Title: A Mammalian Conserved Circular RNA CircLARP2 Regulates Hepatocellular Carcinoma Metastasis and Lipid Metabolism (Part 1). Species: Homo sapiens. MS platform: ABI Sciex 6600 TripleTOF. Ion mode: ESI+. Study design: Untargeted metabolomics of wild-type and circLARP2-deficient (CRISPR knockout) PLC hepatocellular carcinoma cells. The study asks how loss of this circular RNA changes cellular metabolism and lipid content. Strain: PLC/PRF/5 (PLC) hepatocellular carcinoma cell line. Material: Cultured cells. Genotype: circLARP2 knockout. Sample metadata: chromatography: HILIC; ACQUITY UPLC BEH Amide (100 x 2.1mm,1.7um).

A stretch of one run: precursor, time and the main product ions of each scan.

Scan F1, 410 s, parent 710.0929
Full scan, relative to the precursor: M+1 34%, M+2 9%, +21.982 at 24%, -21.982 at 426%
strong (>30%): 363.0424 392.0199 392.0394
medium (5-30%): 137.0724 250.0825 341.0531 381.0302 381.0466 381.0631 392.0533 392.0756 443.0050 443.9845 460.9890 461.0253 481.0307 536.0479 540.0049 540.0343 557.0060 557.0491 558.0147 568.0410 575.0219 575.0522 585.9982 671.1117 675.0271 692.0960 693.0205 693.0538 707.8593 707.9042

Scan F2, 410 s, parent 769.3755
strong (>30%): 769.3785
medium (5-30%): 195.0861 315.1589 326.1218 326.1396 384.2021 386.2127 455.2234 455.2354 694.3455 710.0556

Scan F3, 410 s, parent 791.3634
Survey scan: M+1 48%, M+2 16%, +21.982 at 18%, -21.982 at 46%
strong (>30%): 791.3727
weak (<5%): 769.3707 788.5330 788.9316

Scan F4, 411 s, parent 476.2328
strong (>30%): 72.0784 115.0794 143.0759 148.0500 197.1228 215.0998 217.0828 235.0941 316.1450 334.1670 458.2024

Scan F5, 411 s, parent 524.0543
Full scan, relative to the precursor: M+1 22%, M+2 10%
strong (>30%): 136.0575 232.0830

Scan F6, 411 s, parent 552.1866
strong (>30%): 552.1943
medium (5-30%): 294.1784 388.1150 406.1198 406.1368 424.2173 508.1353 508.1670 508.2050 550.4917

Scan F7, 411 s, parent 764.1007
strong (>30%): 704.0733 718.1102 732.0803

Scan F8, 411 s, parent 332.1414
strong (>30%): 70.0646 120.0679 185.0920 286.1053

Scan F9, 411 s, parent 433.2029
strong (>30%): 115.0871 175.1149 433.2052
medium (5-30%): 98.9802 221.0806 255.1100 276.1627 371.1710

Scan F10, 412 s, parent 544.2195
strong (>30%): 544.2162
medium (5-30%): 280.0833 326.0891 326.1145 459.1569 473.1614

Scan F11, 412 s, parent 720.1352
strong (>30%): 671.0613 671.0759 671.0978 688.0951 688.1172
medium (5-30%): 70.0622 250.0850 341.0689 518.0062 536.0126 536.0582 553.0570 564.0263 635.2804 671.1378 688.1614 718.1109

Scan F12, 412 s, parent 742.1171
strong (>30%): 710.0450 710.0900
medium (5-30%): 137.0692 363.0132 363.0400 392.0425 557.0364 575.0628 618.3724 693.0840 707.8712 720.3985

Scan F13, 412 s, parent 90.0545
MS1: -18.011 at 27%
strong (>30%): 44.0494

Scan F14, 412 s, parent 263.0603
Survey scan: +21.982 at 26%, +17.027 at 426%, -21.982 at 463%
strong (>30%): 56.0498 67.0500 72.0772 84.0520 116.0644 134.0115 144.0626 174.0100 204.0925 204.1086 218.0259 218.0404 246.1051

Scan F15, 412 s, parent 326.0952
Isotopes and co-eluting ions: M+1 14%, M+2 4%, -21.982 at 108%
strong (>30%): 124.0357 152.0260 193.0521 194.0531 210.1106 211.0568 228.1140 236.1035 308.0596 326.0938

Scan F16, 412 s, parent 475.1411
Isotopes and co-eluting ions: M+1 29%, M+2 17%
strong (>30%): 475.1375
medium (5-30%): 129.0990 328.1270 375.0739 445.1815

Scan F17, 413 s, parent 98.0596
strong (>30%): 98.1012

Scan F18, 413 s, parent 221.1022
strong (>30%): 44.0494 84.0443 85.0443 86.0503 112.0664 128.0696

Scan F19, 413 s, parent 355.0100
strong (>30%): 131.0446 136.0591 177.0334 235.0186 250.0891
medium (5-30%): 58.0675 74.0047 76.0348 81.0695 85.0366 92.0135 97.0283 97.0947 107.9924 110.0745 112.0307 113.0354 116.0749 130.0475 131.9938 143.0422 143.0876 149.0262 160.0063 160.0507 162.0158 179.0452 200.0475 201.0744 207.0178 209.0019 211.0220 211.0302 232.0894 247.0826 250.1002

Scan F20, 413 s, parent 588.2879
strong (>30%): 70.0645 213.1196 269.1020 588.2895
medium (5-30%): 155.0784 544.2450

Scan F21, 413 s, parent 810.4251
strong (>30%): 810.4169
weak (<5%): 779.3613 807.9026

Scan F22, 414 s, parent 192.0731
strong (>30%): 58.9920 58.9985 86.9913 100.0228
medium (5-30%): 88.0378 100.0270 146.0341

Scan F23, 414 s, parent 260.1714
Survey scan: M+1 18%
strong (>30%): 70.0621 84.0764 86.0750 87.1015 88.0852 97.0753 101.0698 104.0984 112.0782 115.0838 116.0658 155.0818 172.0984 173.0898 198.0687 212.1011

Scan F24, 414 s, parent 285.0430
strong (>30%): 136.0869 153.1124
medium (5-30%): 153.1246

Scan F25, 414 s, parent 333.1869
strong (>30%): 136.0574 136.0672 178.0612
medium (5-30%): 60.0523 70.0656 88.0773 97.0241 98.9855 108.0434 123.0422 125.0737 129.1021 133.0338 178.0724 262.1465 302.0609 320.0645 333.1861

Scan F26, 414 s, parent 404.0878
strong (>30%): 86.0998 206.0604 227.1152 249.0854 266.0928 272.0419 338.1006

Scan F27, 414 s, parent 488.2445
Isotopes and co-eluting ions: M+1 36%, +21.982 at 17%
strong (>30%): 227.1174 373.1681 373.1898

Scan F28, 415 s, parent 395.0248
strong (>30%): 70.0633 335.1695

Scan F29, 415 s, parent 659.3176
strong (>30%): 399.0485 523.0422 524.0261 659.3181
medium (5-30%): 328.9905 522.9747 523.0004 524.0389

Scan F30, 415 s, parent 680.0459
strong (>30%): 350.9831 351.0094 374.0295 544.9797 545.0191
medium (5-30%): 350.9647 662.0560

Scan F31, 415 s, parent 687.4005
strong (>30%): 70.0645 127.0809 436.2137
medium (5-30%): 385.2467 421.0222 432.0853 436.2372 525.2491 539.7828 540.2661 598.3563 643.2845

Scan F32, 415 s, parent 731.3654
strong (>30%): 377.0522

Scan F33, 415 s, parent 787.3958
strong (>30%): 787.3889
medium (5-30%): 528.2162 627.2722 627.3144 698.3428

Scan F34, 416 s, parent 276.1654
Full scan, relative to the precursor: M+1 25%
strong (>30%): 56.0476 60.0544 70.0656 71.0476 74.0578 97.0310 98.9813 112.0811 115.0822 116.0733 170.0069 175.1126 175.1200 212.1255

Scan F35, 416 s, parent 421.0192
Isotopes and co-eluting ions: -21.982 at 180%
strong (>30%): 223.0170 421.0244
medium (5-30%): 70.0668 102.0554 126.0499 189.0140 189.0256 220.9902 222.9981 227.9630 244.9971 254.9634 254.9881 276.9659

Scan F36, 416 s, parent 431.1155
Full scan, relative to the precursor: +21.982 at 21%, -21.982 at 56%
strong (>30%): 431.1212
medium (5-30%): 84.0790 116.0672 129.0893 172.1039 185.0915 255.1609

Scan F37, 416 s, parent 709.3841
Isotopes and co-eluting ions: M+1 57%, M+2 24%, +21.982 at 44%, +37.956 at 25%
strong (>30%): 355.0697 355.0829

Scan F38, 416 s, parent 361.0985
strong (>30%): 130.0396 130.0845 134.0554 177.0372 180.0678 213.0848 214.0068

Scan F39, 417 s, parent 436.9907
strong (>30%): 317.0901 415.1407
medium (5-30%): 70.0622 126.0486 136.0608 227.0308 300.0472

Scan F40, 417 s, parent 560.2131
strong (>30%): 206.0586
medium (5-30%): 332.1407 348.0591 459.1565 487.1400 487.1648 543.1738
